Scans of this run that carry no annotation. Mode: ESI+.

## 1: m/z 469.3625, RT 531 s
201.054 5
413.174 6
467.341 14
469.361 100

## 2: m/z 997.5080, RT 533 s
313.179 14
542.486 22
553.389 13
666.482 62
667.484 23
725.423 10
725.554 100
726.562 39
727.489 9
727.551 12

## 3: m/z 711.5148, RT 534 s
146.985 6
184.074 100
186.083 7
200.955 6
226.953 7
542.493 16
666.472 6
708.181 11
709.164 9
711.519 68

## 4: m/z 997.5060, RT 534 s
542.484 16
543.496 13
553.394 13
666.479 58
667.469 24
725.451 11
725.556 100
726.561 51
727.561 23
995.621 25

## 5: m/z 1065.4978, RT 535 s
184.074 80
185.081 10
542.472 10
666.475 30
667.489 18
703.567 5
725.437 8
725.551 100
726.558 37
727.576 11

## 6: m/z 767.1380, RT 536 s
146.983 3
158.970 2
164.008 2
184.075 14
185.078 5
200.954 2
226.953 4
628.528 2
666.498 2
767.137 100

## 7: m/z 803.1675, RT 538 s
285.034 19
359.054 56
360.057 20
467.097 69
468.101 38
469.099 20
541.119 100
542.121 36
543.118 31
544.108 9

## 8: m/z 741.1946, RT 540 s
167.057 59
184.072 23
225.042 32
239.092 35
299.061 100
300.060 41
344.974 18
359.028 53
360.028 20
415.035 24

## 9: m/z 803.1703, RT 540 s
137.003 17
146.980 14
285.031 15
359.047 50
467.095 62
468.101 25
469.088 21
541.121 100
542.119 47
543.118 26

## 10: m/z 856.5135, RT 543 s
146.984 69
226.946 14
542.491 60
556.225 15
574.244 100
575.236 16
666.488 53
667.496 17
725.549 52
856.501 79

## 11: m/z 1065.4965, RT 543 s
184.074 50
226.956 9
542.490 12
666.488 29
667.434 11
667.483 22
725.423 10
725.560 100
726.563 56
727.575 18

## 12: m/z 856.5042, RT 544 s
146.979 37
226.951 24
542.479 26
574.167 20
574.244 100
575.255 20
666.475 33
675.530 20
725.571 29
856.504 77

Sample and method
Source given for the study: animalia
Acquired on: maXis
Preparation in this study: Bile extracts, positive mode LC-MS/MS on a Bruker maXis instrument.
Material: bile
Method: positive mode LC-MS/MS, maXis
Data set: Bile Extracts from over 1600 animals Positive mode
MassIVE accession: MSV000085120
